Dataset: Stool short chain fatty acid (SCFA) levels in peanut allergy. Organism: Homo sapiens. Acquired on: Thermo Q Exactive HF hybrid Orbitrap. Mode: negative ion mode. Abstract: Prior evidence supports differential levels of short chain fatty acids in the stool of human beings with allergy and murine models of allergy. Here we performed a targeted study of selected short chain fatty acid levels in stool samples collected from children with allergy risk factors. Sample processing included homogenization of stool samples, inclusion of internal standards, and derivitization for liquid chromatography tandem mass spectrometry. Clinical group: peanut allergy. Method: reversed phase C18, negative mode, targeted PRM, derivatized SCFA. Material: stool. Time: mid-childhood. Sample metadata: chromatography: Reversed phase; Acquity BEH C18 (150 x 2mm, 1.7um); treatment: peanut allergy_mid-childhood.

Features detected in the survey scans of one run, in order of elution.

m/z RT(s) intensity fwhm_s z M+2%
156.987 241 2.6e4 28 - -
163.039 241 1.8e4 3 - -
269.213 241 1.7e4 3 - -
172.023 241 1.0e4 2 - -
244.155 242 2.5e4 4 - -
271.228 242 1.3e4 2 - -
185.118 242 1.1e4 2 - -
159.893 243 2.1e4 13 - -
325.845 243 2.1e4 4 - -
268.869 243 1.6e4 7 - -
183.913 243 1.3e4 22 - -
212.098 243 8.2e3 3 - -
455.788 244 2.7e4 3 - -
311.834 244 2.6e4 4 - -
379.821 244 2.4e4 4 - -
437.814 244 2.4e4 4 - -
378.779 244 2.3e4 3 - -
278.854 244 2.3e4 8 - -
256.847 244 2.2e4 3 - -
258.857 244 2.1e4 3 - -
233.856 244 2.0e4 2 - -
223.902 244 2.0e4 3 - -
294.831 244 1.8e4 3 - -
439.815 244 1.8e4 8 - -
446.767 244 1.7e4 3 - -
388.801 244 1.7e4 6 - -
194.905 244 1.6e4 3 - -
251.822 244 1.4e4 2 - -
200.881 244 1.3e4 6 - -
353.856 244 1.3e4 3 - -
286.842 244 1.1e4 3 - -
158.892 244 1.1e4 19 - -
236.878 244 1.1e4 3 - -
245.948 244 1.0e4 2 - -
153.933 244 9.7e3 8 - -
468.818 244 8.8e3 2 - -
185.916 244 2.5e4 4 - -
259.856 244 2.3e4 2 - -
174.887 244 2.3e4 5 - -
262.852 244 2.2e4 4 - -
397.827 244 2.0e4 3 - -
267.953 244 1.9e4 7 - -
314.851 244 1.9e4 4 - -
195.907 244 1.9e4 7 - -
342.825 244 1.8e4 28 - -
242.888 244 1.7e4 5 - -
447.828 244 1.6e4 7 - -
198.921 244 1.5e4 7 - -
201.906 244 1.5e4 5 - -
383.858 244 1.3e4 4 - -
379.787 244 1.2e4 2 - -
327.844 244 1.0e4 2 - -
188.942 244 9.9e3 2 - -
308.857 244 9.3e3 3 - -
297.828 244 2.3e4 6 - -
482.813 244 2.0e4 14 - -
320.891 244 2.0e4 5 - -
373.849 244 1.9e4 4 - -
281.915 244 1.6e4 9 - -
286.913 244 1.5e4 8 - -
211.914 244 1.5e4 7 - -
177.940 244 1.3e4 15 - -
419.856 244 1.3e4 3 - -
417.848 244 1.2e4 6 - -
179.902 244 1.2e4 7 - -
226.898 244 1.2e4 2 - -
200.998 244 1.1e4 4 - -
309.895 244 9.9e3 9 - -
359.840 244 8.6e3 2 - -
398.887 245 2.3e4 13 - -
326.855 245 2.0e4 13 - -
150.934 245 1.9e4 7 - -
164.895 245 1.5e4 7 - -
408.849 245 1.5e4 6 - -
410.843 245 1.5e4 5 - -
441.810 245 1.3e4 4 - -
312.865 245 1.2e4 3 - -
157.931 245 1.1e4 5 - -
344.852 245 1.1e4 3 - -
169.907 245 1.1e4 2 - -
300.910 245 9.9e3 4 - -
465.825 245 9.8e3 6 - -
202.929 245 9.7e3 4 - -
300.919 245 2.7e4 8 - -
458.863 245 2.4e4 10 - -
423.851 245 2.3e4 6 - -
223.902 245 2.3e4 2 - -
274.859 245 2.1e4 8 - -
229.874 245 2.0e4 10 - -
277.877 245 2.0e4 32 - -
263.890 245 1.9e4 11 - -
387.835 245 1.9e4 8 - -
325.907 245 1.9e4 9 - -
418.847 245 1.9e4 9 - -
430.863 245 1.8e4 8 - -
349.902 245 1.7e4 7 - -
156.894 245 1.6e4 13 - -
277.907 245 1.6e4 10 - -
237.888 245 1.5e4 9 - -
484.835 245 1.5e4 7 - -
199.921 245 1.5e4 14 - -
360.882 245 1.4e4 5 - -
297.925 245 1.4e4 7 - -
154.923 245 1.2e4 11 - -
267.909 245 1.2e4 5 - -
175.941 245 1.1e4 13 - -
332.897 245 1.1e4 10 - -
316.870 245 1.1e4 5 - -
415.868 245 1.0e4 2 - -
313.850 245 9.8e3 3 - -
265.911 245 2.6e4 13 - -
306.860 245 2.2e4 8 - -
289.891 245 2.2e4 6 - -
255.951 245 2.2e4 60 - -
249.942 245 2.1e4 10 - -
159.859 245 2.0e4 8 - -
198.885 245 1.9e4 8 - -
248.922 245 1.5e4 6 - -
195.927 245 1.5e4 9 - -
451.809 245 1.4e4 4 - -
266.873 245 1.3e4 9 - -
305.900 245 1.2e4 2 - -
391.861 245 1.1e4 3 - -
345.895 245 1.0e4 2 - -
303.897 245 9.9e3 6 - -
211.908 245 9.8e3 11 - -
398.842 245 9.1e3 2 - -
420.860 245 1.9e4 20 - -
455.822 245 1.3e4 11 - -
209.929 245 1.1e4 7 - -
354.859 245 9.8e3 8 - -
392.871 246 2.1e4 15 - -
318.876 246 1.6e4 11 - -
394.842 246 1.3e4 11 - -
325.863 246 1.0e4 11 - -
167.836 246 8.3e3 2 - -
152.925 246 2.3e4 14 - -
273.919 246 2.0e4 14 - -
184.895 246 1.3e4 14 - -
184.889 246 1.2e4 19 - -
252.884 246 1.2e4 14 - -
159.946 246 7.9e3 2 - -
213.873 246 2.3e4 12 - -
261.893 246 2.2e4 12 - -
160.892 246 1.9e4 15 - -
287.906 246 1.6e4 29 - -
187.888 246 1.2e4 10 - -
460.858 246 1.0e4 4 - -
235.990 247 2.5e4 5 - -
351.901 247 1.1e4 44 - -
316.888 247 1.0e4 1 - -
233.999 247 9.3e3 2 - -
384.858 247 8.9e3 2 - -
286.909 247 2.6e4 62 - -
257.820 247 2.2e4 13 - -
255.822 247 2.1e4 31 - -
240.063 247 1.7e4 4 - -
403.879 247 1.7e4 61 - -
421.843 247 1.5e4 17 - -
299.991 247 1.4e4 5 - -
410.813 247 1.3e4 15 - -
170.833 247 1.3e4 9 - -
492.807 247 1.3e4 16 - -
329.908 247 1.2e4 9 - -
383.852 247 1.2e4 25 - -
181.016 247 1.0e4 12 - -
363.892 247 1.0e4 5 - -
322.864 247 9.4e3 4 - -
215.905 247 9.4e3 2 - -
189.017 247 8.9e3 1 - -
486.834 247 8.1e3 2 - -
201.942 247 1.5e4 7 - -
359.853 247 1.1e4 1 - -
369.845 247 7.4e3 2 - -
405.877 247 2.1e4 28 - -
464.880 247 1.4e4 15 - -
207.878 248 1.8e4 12 - -
276.922 248 1.7e4 6 - -
319.890 248 1.1e4 11 - -
216.869 248 1.0e4 7 - -
203.844 248 9.1e3 25 - -
190.881 248 8.8e3 11 - -
367.816 248 7.6e3 2 - -
269.907 248 1.9e4 34 - -
411.894 248 1.9e4 27 - -
315.864 248 1.6e4 31 - -
237.925 248 1.5e4 31 - -
414.829 248 7.2e3 3 - -
288.915 248 7.1e3 3 - -
254.942 248 6.9e3 5 - -
277.915 248 2.1e4 100 - -
369.906 248 2.1e4 28 - -
223.902 248 1.7e4 2 - -
273.924 249 2.2e4 27 - -
235.990 249 2.1e4 3 - -
174.997 249 1.9e4 3 - -
190.888 249 1.6e4 26 - -
207.984 249 1.6e4 3 - -
249.919 249 1.6e4 25 - -
314.851 249 1.1e4 2 - -
321.904 249 1.0e4 4 - -
305.900 249 9.9e3 2 - -
190.975 249 9.7e3 1 - -
305.918 249 1.9e4 100 - -
365.890 249 1.8e4 5 - -
465.825 249 9.5e3 2 - -
187.097 249 1.0e4 71 - -
288.902 249 9.9e3 53 - -
174.933 249 7.6e3 2 - -
291.866 250 1.3e4 20 - -
196.946 250 8.6e3 3 - -
271.902 250 8.5e3 5 - -
162.933 250 7.8e3 3 - -
223.902 250 1.6e4 1 - -
210.930 250 1.0e4 3 - -
192.971 250 9.3e3 25 - -
187.861 250 7.4e3 2 - -
190.949 250 7.0e3 4 - -
283.914 250 2.6e4 85 - -
235.862 250 2.4e4 12 - -
193.926 250 1.9e4 13 - -
399.921 250 1.7e4 63 - -
353.857 250 1.3e4 3 - -
167.836 250 1.1e4 7 - -
267.887 250 1.1e4 48 - -
262.921 250 8.6e3 1 - -
358.820 250 7.5e3 2 - -
230.766 251 1.8e4 21 - -
185.118 251 7.6e3 10 - -
216.871 251 7.3e3 10 - -
209.929 251 9.3e3 7 - -
309.880 251 1.9e4 30 - -
327.898 251 1.3e4 30 - -
180.812 251 8.3e3 7 - -
310.858 251 8.2e3 6 - -
363.894 251 8.2e3 1 - -
259.817 251 8.0e3 5 - -
369.844 251 7.1e3 2 - -
157.931 251 6.9e3 2 - -
353.857 251 9.2e3 4 - -
169.907 251 6.3e3 1 - -
215.905 252 1.1e4 6 - -
196.947 252 9.5e3 6 - -
379.923 252 7.6e3 7 - -
261.915 252 9.5e3 18 - -
272.955 252 8.7e3 17 - -
235.991 253 2.2e4 6 - -
369.861 253 1.9e4 62 - -
355.856 253 1.4e4 13 - -
207.984 253 1.3e4 6 - -
190.975 253 7.1e3 2 - -
155.071 253 1.1e4 38 - -
322.905 253 9.2e3 6 - -
355.894 253 1.1e4 5 - -
391.889 253 8.8e3 20 - -
388.892 254 1.4e4 84 - -
151.039 254 1.0e4 25 - -
309.895 254 9.1e3 3 - -
363.894 254 7.5e3 2 - -
300.933 254 7.3e3 9 - -
179.902 254 7.3e3 5 - -
189.017 254 9.0e3 26 - -
166.014 254 9.5e3 10 - -
294.886 254 9.5e3 8 - -
180.912 254 7.9e3 7 - -
373.849 254 7.1e3 3 - -
232.764 255 2.4e4 23 - -
283.947 255 1.1e4 44 - -
182.988 255 9.6e3 12 - -
337.895 255 8.4e3 3 - -
237.908 255 8.4e3 5 - -
232.998 255 8.3e3 3 - -
239.015 255 6.7e3 4 - -
174.997 255 2.0e4 6 - -
210.884 255 9.3e3 13 - -
276.923 255 1.3e4 14 - -
359.853 255 7.6e3 6 - -
363.889 255 6.9e3 2 - -
168.906 255 1.2e4 10 - -
222.962 255 8.5e3 10 - -
396.883 255 7.8e3 4 - -
234.762 256 1.8e4 16 - -
223.902 256 1.6e4 37 - -
283.930 256 1.2e4 35 - -
294.915 256 1.2e4 8 - -
395.909 256 8.4e3 4 - -
184.897 256 6.8e3 3 - -
174.915 256 2.3e4 11 - -
180.930 256 1.1e4 14 - -
215.926 256 8.0e3 5 - -
171.941 256 7.3e3 4 - -
358.820 256 6.5e3 3 - -
199.002 256 5.8e3 2 - -
339.885 256 1.6e4 32 - -
316.907 256 1.0e4 32 - -
228.994 256 9.9e3 43 - -
187.888 256 9.8e3 4 - -
287.913 256 8.3e3 6 - -
417.926 256 9.3e3 11 - -
281.855 256 8.8e3 4 - -
323.939 256 7.5e3 2 - -
154.898 256 6.8e3 2 - -
322.905 257 9.1e3 3 - -
202.961 257 8.5e3 7 - -
344.980 257 8.1e3 2 - -
365.815 257 6.4e3 2 - -
199.059 257 1.2e4 43 - -
199.097 257 6.3e3 8 - -
215.905 257 7.1e3 4 - -
155.873 257 5.6e3 2 - -
164.035 258 9.5e3 5 - -
154.923 258 6.8e3 3 - -
435.895 258 5.9e3 5 - -
166.926 258 1.6e4 9 - -
174.933 258 8.4e3 11 - -
281.915 258 6.1e3 2 - -
259.920 258 1.3e4 21 - -
321.904 258 1.0e4 9 - -
423.850 258 9.0e3 6 - -
363.889 258 8.4e3 2 - -
373.849 258 6.7e3 5 - -
340.855 258 6.2e3 2 - -
174.997 259 2.3e4 7 - -
339.912 259 1.4e4 2 - -
316.897 259 8.8e3 70 - -
284.955 259 8.4e3 6 - -
237.908 259 7.3e3 3 - -
232.987 259 7.2e3 3 - -
345.865 259 6.8e3 2 - -
178.994 259 6.4e3 2 - -
226.871 259 6.4e3 2 - -
277.923 259 5.3e3 1 - -
235.991 259 2.4e4 8 - -
207.984 259 1.4e4 8 - -
235.963 259 1.8e4 35 - -
363.870 259 1.2e4 25 - -
370.887 259 1.2e4 97 - -
180.813 259 9.4e3 6 - -
325.863 259 8.2e3 10 - -
166.013 259 7.7e3 4 - -
299.828 259 6.9e3 3 - -
319.890 259 6.7e3 3 - -
411.856 259 5.6e3 2 - -
247.963 259 1.7e4 37 - -
174.916 259 1.7e4 3 - -
207.879 259 1.1e4 2 - -
295.882 259 1.1e4 44 - -
396.883 259 9.6e3 2 - -
314.925 259 7.6e3 5 - -
358.820 259 6.1e3 2 - -
243.011 259 6.0e3 3 - -
234.934 260 1.4e4 33 - -
363.877 260 7.7e3 3 - -
353.858 260 1.1e4 4 - -
190.975 260 9.1e3 5 - -
274.859 260 7.8e3 3 - -
484.835 260 6.0e3 3 - -
181.016 260 1.1e4 8 - -
355.894 260 8.4e3 12 - -
209.929 260 7.5e3 3 - -
171.941 260 6.6e3 3 - -
194.933 260 6.1e3 3 - -
439.815 260 7.4e3 2 - -
344.980 260 6.7e3 8 - -
162.982 261 6.7e3 2 - -
179.035 261 5.8e3 3 - -
332.923 261 6.9e3 4 - -
377.868 261 6.4e3 3 - -
345.865 261 5.3e3 2 - -
199.899 261 2.2e4 3 - -
339.912 261 1.5e4 5 - -
301.031 261 1.1e4 45 - -
179.981 261 9.5e3 52 - -
195.907 261 8.9e3 18 - -
198.885 261 8.6e3 10 - -
254.942 261 7.7e3 6 - -
211.914 261 6.5e3 4 - -
178.904 261 6.1e3 2 - -
201.895 261 5.6e3 4 - -
187.888 261 8.9e3 44 - -
281.090 261 7.3e3 2 - -
161.925 261 6.2e3 5 - -
314.925 261 6.2e3 2 - -
295.906 262 1.4e4 31 - -
185.043 262 1.1e4 37 - -
180.812 262 9.3e3 12 - -
379.923 262 7.9e3 4 - -
271.902 262 7.7e3 5 - -
226.871 262 6.5e3 2 - -
228.964 262 6.3e3 5 - -
160.962 262 6.1e3 2 - -
475.861 262 5.9e3 3 - -
279.955 262 1.9e4 91 - -
181.926 262 1.3e4 47 - -
180.912 262 8.2e3 5 - -
287.919 262 6.4e3 4 - -
150.934 262 6.2e3 2 - -
353.857 262 1.0e4 2 - -
323.901 263 1.5e4 56 - -
168.905 263 1.1e4 7 - -
